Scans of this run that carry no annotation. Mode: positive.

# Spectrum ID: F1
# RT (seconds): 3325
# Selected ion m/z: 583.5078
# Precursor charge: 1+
      m/z intensità
 279.2373       100
 527.3918        30
 565.5278        29
 269.1562        18
 285.1486        18
 491.5068        17
 509.5568         8
 277.2760         8
 203.0721         7
 287.1723         6
 271.1624         6
 547.5422         6
 201.0990         5
 471.4321         5
 267.1761         5
 297.2615         4
 187.0883         4
 261.2189         4

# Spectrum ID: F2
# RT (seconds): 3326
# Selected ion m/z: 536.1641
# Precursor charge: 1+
      m/z intensità
 281.0512       100
 299.0619        69
 415.0370        53
 149.0449        47
 344.9768        16
 341.0178        15
 147.0656        14
 221.0844        14
 326.9660        12
 359.0287        11
 223.0637        11
 167.0556         5
 239.0951         4
 225.0430         3
 503.1074         3
 355.0703         3
 297.0829         2
 207.0331         1

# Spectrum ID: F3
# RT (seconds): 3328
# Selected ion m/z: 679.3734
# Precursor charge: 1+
      m/z intensità
 662.2437       100
 323.3022        97
 322.0129        44
 305.2742        17
 660.6498         4
 623.3824         3
 209.1595         1
 371.0936         1
 555.5817         1
 151.0692         1
 659.7178         1

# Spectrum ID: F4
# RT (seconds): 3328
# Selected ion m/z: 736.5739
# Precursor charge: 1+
      m/z intensità
 184.0731       100
 185.0767        25
 186.0774        11
 124.9995         2

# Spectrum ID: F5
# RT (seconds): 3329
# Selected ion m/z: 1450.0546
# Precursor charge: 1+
      m/z intensità
 725.6143       100
 724.6143        61
 726.7136        38
 364.3032        31
 948.9187        19
 947.8739        17
 365.3272        17
 584.7125        11
 361.3668         9
 734.8153         8
 946.9398         8
 716.7538         7
 723.6820         6
 362.3629         6
 583.6600         5
 707.7001         4
 760.8158         3
 708.7391         3

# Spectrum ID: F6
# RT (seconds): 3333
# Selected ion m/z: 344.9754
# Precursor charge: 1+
      m/z intensità
 284.3228       100
 297.3667        99
 285.2843        92
 301.2624        72
 233.1760        66
 135.0414        59
 161.1200        46
 244.7832        38
 164.0812        31

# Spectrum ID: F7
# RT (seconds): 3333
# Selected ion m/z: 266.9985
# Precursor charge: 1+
      m/z intensità
 224.9788       100

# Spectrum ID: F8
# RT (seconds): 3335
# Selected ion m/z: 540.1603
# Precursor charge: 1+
      m/z intensità
 283.0482       100
 301.0591        75
 149.0448        63
 419.0320        54
 151.0414        48
 285.0449        44
 284.0489        36
 282.0513        30
 281.0515        27
 302.0586        25
 303.0565        23
 299.0615        21
 300.0620        20
 147.0656        20
 348.9710        17
 346.9737        17
 418.0343        17
 328.9630        16

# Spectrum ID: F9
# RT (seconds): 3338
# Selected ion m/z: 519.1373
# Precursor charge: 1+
      m/z intensità
 281.0511       100
 299.0612        62
 149.0449        59
 415.0367        22
 326.9651        21
 344.9773        20
 147.0659        17
 221.0847        15
 359.0269        11
 223.0649        11
 341.0170        10
 430.8963         6
 186.9984         5
 224.8462         5
 322.0932         5
 299.0020         5
 155.9852         5
  94.0410         4

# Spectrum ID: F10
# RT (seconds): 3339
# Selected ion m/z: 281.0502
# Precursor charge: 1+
      m/z intensità
 263.2180       100
 264.2447        77
 246.2631        16
 189.1716         6
 175.2019         5
 265.1435         5
 137.1514         5
 267.0842         4
 185.2174         4
 177.2249         4
 171.1718         4
 235.2523         3
 153.0090         3
 184.1213         3

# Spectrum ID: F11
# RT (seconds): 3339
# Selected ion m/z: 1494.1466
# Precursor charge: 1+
      m/z intensità
 760.6459       100
 734.6440        90
 748.6639        15
 774.6906        15
 943.7452         6
1435.1732         6
 917.8324         5
 761.4424         4
 735.2835         3
 732.6951         1
 819.8044         1

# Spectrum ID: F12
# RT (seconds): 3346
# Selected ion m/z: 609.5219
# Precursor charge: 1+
      m/z intensità
 279.2099       100
 591.5312        48
 355.1519        37
 305.2419        23
 592.6205        10
 269.0852         8
 517.5209         7
 311.2974         7
 285.1527         6
 203.1789         6
 227.1972         5
 277.2965         5
 149.1077         5
 573.5035         5
 261.2652         5
 173.0821         5
 553.5300         4
 535.6072         4

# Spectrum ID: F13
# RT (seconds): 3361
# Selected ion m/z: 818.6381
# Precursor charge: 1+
      m/z intensità
 760.6548       100
 184.0008        57
 759.6871        29
 633.5687        10
 759.0065         8
 800.8209         4
 309.2766         4
 647.5695         3
 552.4410         3
 677.7231         3
 761.3090         2
 255.1570         2
 690.2485         1
 607.7112         1
 695.5577         1

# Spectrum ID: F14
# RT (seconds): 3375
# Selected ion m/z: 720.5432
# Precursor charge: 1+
      m/z intensità
 579.5928       100
 578.6624        16
 577.6204        10
 184.0027         7
 184.9608         1

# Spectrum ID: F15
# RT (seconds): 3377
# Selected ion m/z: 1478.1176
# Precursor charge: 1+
      m/z intensità
 718.6809       100
 760.6807        60
 774.7531        15
 732.7164        11
 943.7931         6
 718.0306         6
 692.7719         5
 761.9859         5
1419.2706         5
 692.0726         4
 901.8971         4
 786.7952         4
 734.7177         4
 716.6658         3
 744.9009         3
1134.7659         2
 800.7893         2
 731.9741         2

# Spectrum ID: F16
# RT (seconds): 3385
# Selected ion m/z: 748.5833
      m/z intensità
 183.9585       100
 364.2658        27
 705.5219        12
 385.2397        10
 607.5637         7
 730.6163         5
 283.2972         3
 255.2018         2
 605.7011         2
 311.3350         2
 185.0411         2
 606.6968         1
 704.7101         1
 227.1226         1

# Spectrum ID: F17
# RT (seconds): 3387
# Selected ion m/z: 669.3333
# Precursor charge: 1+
      m/z intensità
 652.2628       100
 295.2943        83
 340.0220        28
 277.1993         9
 650.3505         4
 650.9912         3
 294.1700         2
 181.1691         2
 649.4671         1
 151.0702         1
 179.1795         1

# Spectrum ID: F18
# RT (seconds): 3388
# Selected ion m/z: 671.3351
      m/z intensità
 654.3625       100
 295.2891        59
 297.3222        32
 653.5688        21
 296.3227        21
 342.1455        14
 340.0463        11
 341.1240         8
 652.3320         7
 125.1300         1
 181.2275         1

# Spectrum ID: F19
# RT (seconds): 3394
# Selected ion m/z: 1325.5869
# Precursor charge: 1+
      m/z intensità
 786.8568       100
 787.7236        75
 761.6513        20
 760.6301        18
1190.6936        17
 714.4312        17
1282.2676        16
 720.6728        16
 780.7707        13
 688.4824        12
 788.8162        11
 811.8979        10
1218.8405         9
 920.7793         9
 539.5421         8
1179.3821         8
 782.7772         7
 928.0541         7

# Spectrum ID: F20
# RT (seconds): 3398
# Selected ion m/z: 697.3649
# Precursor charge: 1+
      m/z intensità
 573.5608       100
 599.6734        78
 679.7084        73
 680.5763        41
 572.6292        33
 550.7041        22
 551.6940        20
 577.7232        16
 678.6752        12
 424.5076        11
 653.6395        11
 688.6633        11
 621.8079        11
 667.9573         8
 311.3020         7
 569.6015         6
 661.6017         6
 597.5741         5

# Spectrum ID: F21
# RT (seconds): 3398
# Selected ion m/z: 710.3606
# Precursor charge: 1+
      m/z intensità
 266.2839       100
 267.2872        80
 667.4670        49
 164.0081        42
 120.9662        24
 547.5078        18
 279.2672        16
 569.4874        15
 427.2211        14
 184.0735        13
 268.2906         8
 186.0775         7
 265.2502         5
 292.3005         5
 135.1169         5
 121.1007         4
 634.9825         4
  97.1006         4

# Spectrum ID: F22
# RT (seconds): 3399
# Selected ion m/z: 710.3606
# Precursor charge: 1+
      m/z intensità
 667.4764       100
 267.2304        17
 266.2923        12
 692.6710         9
 386.1999         7
 693.6779         5
 653.4053         5
 668.2473         5
 569.6409         5
 268.2827         3
 587.6171         3
 163.9818         3
 585.6311         3
 427.2563         2
 445.3937         2
 654.4382         2
 586.5865         2
 563.6339         2

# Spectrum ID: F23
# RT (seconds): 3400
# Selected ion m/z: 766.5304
      m/z intensità
 723.5452       100
 625.6027        49
 707.5858        19
 183.9599        10
 643.6041         6
 163.8977         4
 603.6248         3
 379.3182         3
 668.5547         2
 724.1455         2
 378.3022         2
 706.7059         2
 441.2556         2
 380.3812         1
 484.3945         1
 388.3497         1
 526.4301         1
 748.6379         1

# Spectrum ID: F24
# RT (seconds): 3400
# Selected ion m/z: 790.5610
      m/z intensità
 605.6772       100
 649.6511        31
 747.6100        31
 731.6258        29
 184.0299        19
 185.0237         6
 186.0313         4
 667.6417         2
 730.6899         1

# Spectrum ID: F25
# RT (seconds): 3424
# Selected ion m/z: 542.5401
      m/z intensità
 524.5306       100
 285.2979        19
 286.3011        11
 284.2945        10
 267.2875         9
 257.2669         6
 266.2840         6
 303.3082         6
 268.2906         6
 506.5205         6
 256.2630         4
 304.3116         3
 522.5236         2
 302.3047         2
 258.2695         2
  95.0850         1

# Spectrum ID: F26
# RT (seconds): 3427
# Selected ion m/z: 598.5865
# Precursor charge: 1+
      m/z intensità
 581.5989       100
 580.6048        50
 540.6241        17
 542.4988        11
 493.5401        10
 535.5929         9
 293.3335         8
 579.7574         8
 299.3565         6
 296.3430         6
 521.6747         6
 562.3861         6
 272.2685         6
 524.6309         5
 538.6674         5
 541.6922         4
 265.2813         4
 171.1576         4

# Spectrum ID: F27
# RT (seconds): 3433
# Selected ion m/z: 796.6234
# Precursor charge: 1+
      m/z intensità
 183.9946       100
 655.6431        98
 737.6250        87
 654.6552        25
 613.6104        17
 653.6655         8
 184.9449         8
 736.6813         5
 779.5709         2
 508.5287         2
 186.0324         2
 778.9285         1
 738.7322         1
 656.6867         1
 753.6719         1

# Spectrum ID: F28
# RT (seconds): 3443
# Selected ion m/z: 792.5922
      m/z intensità
 184.0733       100
 733.5132        40
 651.5313        13
 792.5880        11
 609.5209        10
 587.5395        10
 146.9818         7
 650.5195         6
 164.0084         6
 732.5004         4
 749.5063         2
 748.4967         2
 607.5582         2
 120.9661         2
 629.5485         2
 185.0768         2
 124.9997         1
 628.5361         1

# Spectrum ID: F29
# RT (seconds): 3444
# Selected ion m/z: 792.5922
      m/z intensità
 733.6355       100
 607.6904        40
 651.6611        35
 184.0313        15
 749.6188         8
 606.7219         8
 732.7300         7
 605.6501         5
 650.6859         4
 734.6957         3
 609.6315         3
 748.5782         2
 774.7812         2
 405.4026         2
 406.4466         1
 404.3589         1
 587.6422         1
 388.4688         1

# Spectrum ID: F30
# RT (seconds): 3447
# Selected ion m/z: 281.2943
      m/z intensità
 265.2541       100
 247.2514        58
 264.2671        22
 246.2966        10
 151.1095         5
 149.1580         4
 191.2189         4
 128.0372         4
 170.1688         4
 125.0702         4
 135.0470         3
 156.1767         3
 266.3096         3
 111.0849         3
 177.2054         3
 153.1624         3
 181.1624         3
 109.1163         2

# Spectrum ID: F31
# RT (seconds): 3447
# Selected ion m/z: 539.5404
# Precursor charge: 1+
      m/z intensità
 282.2835       100
 281.3138        56
 283.2611        49
 300.2841        30
 299.2950        17
 521.5956        13
 301.2833        12
 520.6154         7
 284.2379         7
 310.3282         5
 254.2515         4
 267.2446         3
 311.3067         3
 309.3324         3
 253.2515         3
 239.2047         2
 255.2618         2
 272.2551         1

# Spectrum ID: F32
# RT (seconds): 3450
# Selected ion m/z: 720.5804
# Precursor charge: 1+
      m/z intensità
 184.0016       100
 184.9616        20
 479.3425         6
 720.5876         5
 185.9435         4
 478.3772         3
 480.3876         3
 481.3596         2

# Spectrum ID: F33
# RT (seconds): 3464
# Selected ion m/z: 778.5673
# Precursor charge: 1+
      m/z intensità
 393.3818       100
 390.3657        81
 392.4054        79
 394.3653        42
 760.7242        36
 386.3693        34
 389.4324        31
 385.3809        21
 387.3757        19
 759.7368        13
 184.0594         4
 391.0012         3
 637.6967         3
 292.3631         2
 185.0765         1
 734.6912         1
 395.0227         1

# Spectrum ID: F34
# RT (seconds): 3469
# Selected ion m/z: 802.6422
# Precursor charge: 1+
      m/z intensità
 418.3566       100
 184.0205        46
 385.3245        25
 758.6419        14
 784.7125        12
 185.0061         8
 759.7012         6
 661.6728         4
 660.6263         2
 186.0787         2
 757.6430         2
 678.7062         1
 783.8335         1
 412.3851         1

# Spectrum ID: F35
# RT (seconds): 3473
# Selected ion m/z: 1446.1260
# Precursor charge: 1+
      m/z intensità
 744.7292       100
 603.6840        32
 743.7837        24
 742.6298         9
 966.9670         6
 684.6976         4
 702.7668         4
 364.4479         2
 702.0557         2
 339.3602         2
 770.7932         1

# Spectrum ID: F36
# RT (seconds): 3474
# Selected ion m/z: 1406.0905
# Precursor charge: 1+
      m/z intensità
 703.6547       100
 702.6177        71
 704.6477        46
 364.3635        44
 925.9410        33
 927.0391        20
 365.2480        20
 562.5627        16
 339.4204        15
 340.3479        10
 925.1149        10
 366.3796         8
 561.5956         8
1187.6263         7
1153.7067         6
 563.7043         5
 684.6918         4
 801.4246         4

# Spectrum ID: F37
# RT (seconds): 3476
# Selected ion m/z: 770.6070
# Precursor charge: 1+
      m/z intensità
 629.6443       100
 184.0233        88
 710.6347        17
 504.4265         7
 711.6318         6
 506.4662         2
 709.6720         2

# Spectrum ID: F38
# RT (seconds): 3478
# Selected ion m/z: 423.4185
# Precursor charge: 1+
      m/z intensità
 369.4421       100
 349.4218        12
 331.4023         4
 351.3942         4
  97.0989         2
 111.1006         1
 195.1314         1
 223.2038         1
 265.2739         1
 125.0591         1
 209.1902         1
 139.0948         1
 167.1204         1
 367.4229         1
 153.0685         1
 237.2228         1
 181.1563         1
 149.1112         1

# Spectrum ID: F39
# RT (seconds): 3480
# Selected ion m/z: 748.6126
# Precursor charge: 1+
      m/z intensità
 184.0138       100
 185.0138        23
 185.9966         7
 705.5928         2

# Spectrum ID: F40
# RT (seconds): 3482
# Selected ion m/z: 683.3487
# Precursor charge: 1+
      m/z intensità
 309.3201       100
 537.5845        86
 666.4141        82
 340.0264        31
 559.5811        31
 665.7817        22
 562.5875        19
 584.6636        19
 664.9349        13
 291.3638        11
 442.3508        11
 563.6340        11
 585.5965         8
 441.4016         6
 443.3855         3
 663.5785         3
 280.3251         2
 165.1449         2

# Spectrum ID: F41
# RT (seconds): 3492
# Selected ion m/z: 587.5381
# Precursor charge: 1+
      m/z intensità
  95.0852       100
 121.1011        65
 109.1010        62
 587.5334        58
 135.1169        43
  93.0696        38
 133.1010        35
 305.2841        34
 107.0855        33
  97.1009        32
  97.0646        27
 119.0856        27
 123.1169        26
 149.1324        22
 147.1169        21
 569.5292        19
 105.0698        19
  91.0539        18

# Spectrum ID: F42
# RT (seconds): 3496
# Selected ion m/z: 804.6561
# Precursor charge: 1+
      m/z intensità
 605.5630       100
 390.2729        56
 746.6709        41
 663.5870        31
 415.3086        30
 745.5881        17
 786.6124        13
 619.6129        10
 358.1643         6
 787.5726         6
 416.3512         6
 761.5382         5
 419.4186         5
 183.9771         4
 418.3741         4
 420.3902         3
 682.7337         3
 762.6551         2

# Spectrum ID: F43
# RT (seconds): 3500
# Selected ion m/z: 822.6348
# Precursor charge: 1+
      m/z intensità
 184.0454       100
 763.6464        42
 185.0208        10
 639.6501         8
 681.7129         6
 740.6672         4
 186.1099         3
 764.6924         2
 508.4949         1
 262.0690         1
 762.6943         1
 804.8373         1

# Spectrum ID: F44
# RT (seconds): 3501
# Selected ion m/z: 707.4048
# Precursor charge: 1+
      m/z intensità
 351.4152       100
 690.3302        68
 322.0242        40
 333.3764        24
 350.7273         7
 583.6467         7
 184.1042         4
 609.6684         4
 561.5859         4
 688.9648         3
 237.2483         2
 441.3290         2
 566.7100         2
 587.6927         2
 687.9697         1
 251.2841         1
 371.1776         1
 565.6955         1

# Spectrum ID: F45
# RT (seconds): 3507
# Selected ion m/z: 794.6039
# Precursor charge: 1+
      m/z intensità
 735.5963       100
 183.9945        44
 734.7712        14
 653.6385         6
 526.3541         4
 736.2250         3
 611.6068         3
 589.6214         2

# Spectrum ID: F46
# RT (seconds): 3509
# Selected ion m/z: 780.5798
      m/z intensità
 393.3125       100
 392.3262        76
 394.2902        42
 388.3038        40
 762.6327        28
 387.3162        25
 389.2945        22
 761.6498        13
 419.3232        13
 600.5983        13
 418.3214         8
 639.6528         7
 420.3223         7
 721.5829         6
 618.6223         5
 362.2749         2
 611.6617         2
 638.6515         2

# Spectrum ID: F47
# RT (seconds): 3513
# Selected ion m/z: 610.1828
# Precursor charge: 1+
      m/z intensità
 355.0705       100
 221.0847        33
 285.0100        22
 281.0517        21
 400.9853        15
 149.0451        15
 299.0623        14
 266.9995        12
 415.0374        11
 239.0954        10
 356.0707         9
 147.0659         4
 418.9958         4
 344.9773         4
 326.9664         3
 489.0564         2
 225.0434         2
 167.0557         2

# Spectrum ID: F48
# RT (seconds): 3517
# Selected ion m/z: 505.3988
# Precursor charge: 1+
      m/z intensità
 487.4926       100
 488.5557        18
 496.7865        14
 449.5354         8
 309.1885         8
 351.4273         7
 256.2823         6
 407.4873         6
 182.9266         5
 347.4309         5
 470.5578         5
 446.4637         5
 365.4284         4
 445.6916         4
 253.2516         4
 193.1082         4
 127.0957         4
 263.2973         4

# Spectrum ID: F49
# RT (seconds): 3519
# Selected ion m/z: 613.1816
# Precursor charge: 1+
      m/z intensità
 358.0677       100
 357.0673        98
 356.0701        87
 355.0697        41
 221.0840        37
 149.0447        27
 222.0853        23
 287.0063        20
 403.9826        19
 223.0807        19
 285.0096        18
 283.0486        17
 286.0096        16
 282.0515        16
 402.9825        15
 281.0511        14
 418.0329        13
 284.0483        12

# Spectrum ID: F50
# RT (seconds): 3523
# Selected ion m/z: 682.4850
      m/z intensità
 665.6168       100
 664.6667        52
 537.6470        50
 562.6578        32
 647.7385        30
 558.7048        28
 584.4865        21
 538.7258        19
 674.0333        17
 639.7606        12
 626.5126        12
 441.2948        12
 340.1835        11
 398.3814        10
 358.3363        10
 646.6547         9
 536.5442         9
 371.2466         8

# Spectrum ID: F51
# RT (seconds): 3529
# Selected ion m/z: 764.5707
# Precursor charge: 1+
      m/z intensità
 184.0458       100
 665.5895        34
 664.5959        21
 185.0515        17
 663.6016         9
 186.1000         7
 378.4008         5
 608.4630         3
 666.6512         3
 584.6764         3
 404.3952         3
 705.7584         2
 579.6568         2
 746.7370         2
 609.6901         2
 623.7426         1
 578.7346         1

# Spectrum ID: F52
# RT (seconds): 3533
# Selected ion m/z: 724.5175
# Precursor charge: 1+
      m/z intensità
 681.6033       100
 364.2893        67
 361.2961        19
 665.5726        15
 599.6229        14
 706.6928        13
 600.6567        12
 663.6511         9
 664.5842         9
 386.3621         8
 583.6569         7
 184.0375         5
 705.8199         5
 601.7353         4
 680.9937         4
 164.0430         4
 185.0296         3
 186.1010         3

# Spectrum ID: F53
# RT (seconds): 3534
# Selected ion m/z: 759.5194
      m/z intensità
 183.9753       100
 635.6206        37
 605.6599         8
 184.9636         7
 741.7425         7
 618.6603         7
 613.6677         6
 504.4276         5
 661.6883         4
 699.5866         4
 639.7222         3
 505.4391         2
 660.6463         2
 740.8710         2
 700.5231         1
 742.7260         1
 634.8199         1

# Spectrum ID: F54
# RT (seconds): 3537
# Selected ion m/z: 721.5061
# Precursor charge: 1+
      m/z intensità
 184.0531       100
 663.5802        40
 184.9934        26
 705.2518         5
 662.7497         5
 482.4117         4
 703.7762         3
 692.6444         3
 186.1021         2
 483.4630         2
 580.7524         2
 664.8129         2
 581.6440         2
 554.5370         2
 462.4500         2
 577.7154         1
 597.6363         1
 166.0876         1

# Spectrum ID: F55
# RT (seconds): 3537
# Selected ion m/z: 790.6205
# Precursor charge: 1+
      m/z intensità
 184.0733       100
 185.0768        21
 186.0776         7
 124.9997         3

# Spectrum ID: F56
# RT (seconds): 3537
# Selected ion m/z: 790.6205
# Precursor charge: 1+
      m/z intensità
 183.9948       100
 184.9904        20
 186.0195         4
 506.4103         2
 747.6629         2
 605.7513         1
 663.5645         1

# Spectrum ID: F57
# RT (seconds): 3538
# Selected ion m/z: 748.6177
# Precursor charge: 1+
      m/z intensità
 607.6321       100
 183.9895        76
 184.9931        19
 606.7022        16
 605.6390         9
 185.9460         6
 608.3495         1

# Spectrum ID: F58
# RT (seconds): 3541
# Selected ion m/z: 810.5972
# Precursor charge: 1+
      m/z intensità
 146.9818       100
 627.5316        91
 605.5504        56
 751.5240        30
 184.0733        20
 810.6003        11
 467.2533         5
 265.2527         2
 469.2685         2
  95.0852         1
 267.2680         1
 506.3611         1
 504.3456         1

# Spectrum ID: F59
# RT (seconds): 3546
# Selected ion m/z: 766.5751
      m/z intensità
 707.4980       100
 389.3048        74
 184.0733        67
 766.5795        52
 146.9818        35
 361.2736        34
 561.5237        15
 378.2764        14
 583.5069        12
 406.3075        11
 668.4740         9
 279.2677         9
 203.1794         5
 185.0768         4
 375.2895         4
 186.0778         3
 121.1013         3
  95.0854         3

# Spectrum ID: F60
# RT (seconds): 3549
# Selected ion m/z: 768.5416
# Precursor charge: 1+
      m/z intensità
 627.5320       100
 605.5507        98
 164.0083        93
 709.5149        78
 120.9661        50
 146.9818        43
 563.5400        40
 184.0734        26
 725.5094        23
 585.5225        19
 441.2382         8
 265.2528         5
 443.2526         4
 645.5422         4
 145.9978         4
 461.2634         4
  95.0853         3
  97.1009         3

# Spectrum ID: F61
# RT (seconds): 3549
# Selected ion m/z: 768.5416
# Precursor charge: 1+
      m/z intensità
 709.6636       100
 725.5991        61
 627.6763        27
 708.8070         7
 645.7122         3
 563.6898         2
 605.6986         2
 163.9537         2
 585.7410         2
 710.4985         1
 184.1125         1
 588.6920         1

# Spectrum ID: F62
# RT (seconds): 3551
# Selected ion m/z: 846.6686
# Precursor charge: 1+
      m/z intensità
 184.0733       100
 146.9818        12
 787.5515        11
 705.5782        11
 663.5593        10
 641.5674         4
 125.0000         3
 283.2626         3
  95.0854         2
 803.9992         2
 441.5033         2
 679.0423         2
 657.7000         2
 444.7112         2
 409.7937         2
 763.8338         2
 177.9868         1
 128.8938         1

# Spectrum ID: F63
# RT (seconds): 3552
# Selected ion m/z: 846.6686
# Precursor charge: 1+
      m/z intensità
 705.7080       100
 787.7744        77
 661.7559        44
 788.8089        18
 786.7516        13
 184.0330         8
 663.7640         5
 828.7657         4
 706.5380         4
 660.9896         3
 829.7501         3
 464.4758         2
 723.8016         1
 605.8939         1
 704.6913         1
 490.3445         1
 639.6476         1
 773.0354         1

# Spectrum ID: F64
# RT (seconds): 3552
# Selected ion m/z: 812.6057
      m/z intensità
 146.9817       100
 628.5345        50
 606.5530        41
 184.0733        32
 629.5386        13
 607.5572        11
 752.5266        11
 627.5307         9
 605.5505         8
 207.9981         7
 147.9851         6
 753.5314         3
 468.2557         3
 467.2536         3
  95.0853         2
 265.2525         2
 148.9859         2
 120.9660         2

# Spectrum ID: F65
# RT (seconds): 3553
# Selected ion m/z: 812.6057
      m/z intensità
 752.6462       100
 753.5771        34
 628.6433        15
 751.8208        12
 629.6473         5
 627.6755         4
 183.9940         4

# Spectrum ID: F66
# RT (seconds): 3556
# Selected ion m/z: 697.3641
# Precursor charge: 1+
      m/z intensità
 323.2944       100
 680.3630        57
 339.9881        27
 679.6630        20
 305.2808        18
 322.2238         2
 209.2267         2
 678.4944         2
 223.1950         1
 677.7526         1

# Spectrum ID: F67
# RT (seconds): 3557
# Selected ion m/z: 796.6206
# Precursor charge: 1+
      m/z intensità
 183.9982       100
 736.6553        58
 737.6369        27
 655.6859        22
 752.6995         6
 735.7331         6
 654.7031         3
 753.7106         3
 184.8157         2
 613.5985         2
 510.4729         1
 612.6768         1
 751.7139         1

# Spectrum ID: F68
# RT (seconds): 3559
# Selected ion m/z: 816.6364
      m/z intensità
 183.9809       100
 757.5569        54
 631.6390        37
 184.9760        28
 432.3530        17
 186.0018         9
 798.7763         7
 385.3059         5
 799.7046         4
 506.4180         4
 693.6006         3
 773.5558         2
 675.7098         2
 505.4138         2
 534.4734         2
 718.6261         2
 605.6384         2
 630.6633         1

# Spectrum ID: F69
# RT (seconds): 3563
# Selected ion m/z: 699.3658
      m/z intensità
 682.2880       100
 323.3613        73
 325.3491        42
 342.0833        17
 340.0363        15
 305.3708        11
 341.1288        10
 306.3692         4
 680.5127         4
 165.1886         2
 153.1496         1
 321.2596         1

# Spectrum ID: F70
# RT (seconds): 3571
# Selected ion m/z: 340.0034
      m/z intensità
 130.9915       100
 276.0429        60
 340.0050        41
 196.9835        12
  91.0084        10
 230.0210         9
 105.0241         8
  95.0852         7
 218.9853         6
 121.0193         5
  97.1010         5
 135.1164         4
 121.1013         4
 248.0116         4
 104.0163         4
 109.1010         3
 149.1324         3
 107.0544         3

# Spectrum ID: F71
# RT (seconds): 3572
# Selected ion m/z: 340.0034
      m/z intensità
 276.0779       100
 322.3553        47
 263.1571        25
 305.3292        22
 266.3130        20
 247.2769        15
 304.2382        12
 218.9645        12
 124.0756        10
 323.3593        10
 256.3105         9
 104.0334         9
 135.1282         9
 149.1051         8
 321.3078         8
 191.0927         8
 197.0254         8
 238.1364         7

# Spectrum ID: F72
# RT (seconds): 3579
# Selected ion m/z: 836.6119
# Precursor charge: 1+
      m/z intensità
 146.9818       100
 631.5652        28
 184.0733        27
 653.5463        24
 467.2534         6
  95.0852         6
 109.1009         5
  97.1010         4
 121.1010         3
 135.1168         3
 293.2841         3
 495.2838         3
 265.2523         3
 124.9999         2
 123.1167         2
 149.1324         2
 247.2419         2
 111.1168         1

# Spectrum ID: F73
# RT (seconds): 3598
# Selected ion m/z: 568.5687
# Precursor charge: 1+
      m/z intensità
 550.6235       100
 300.3305         7
 284.2866         4
 551.5839         3
 532.6636         2

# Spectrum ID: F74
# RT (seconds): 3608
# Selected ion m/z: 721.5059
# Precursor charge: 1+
      m/z intensità
 183.9542       100
 185.0817        15
 705.6381        13
 663.6085        13
 371.0684        12
 704.6920        11
 677.5152         8
 364.3265         7
 703.6572         5
 575.6646         5
 185.9890         4
 662.8589         4
 598.6380         4
 623.7190         4
 664.6318         4
 372.1496         3
 597.6199         3
 576.6436         3

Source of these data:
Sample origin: Homo sapiens
Instrument: LTQ Orbitrap Velos
Preparation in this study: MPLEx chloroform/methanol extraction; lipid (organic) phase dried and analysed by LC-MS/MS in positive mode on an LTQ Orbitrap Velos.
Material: Calu-3 2B4 cells
Method: lipidomics, positive mode
Treatment: MERS-CoV delta35 mutant infection
Time: 18 hours
Dataset: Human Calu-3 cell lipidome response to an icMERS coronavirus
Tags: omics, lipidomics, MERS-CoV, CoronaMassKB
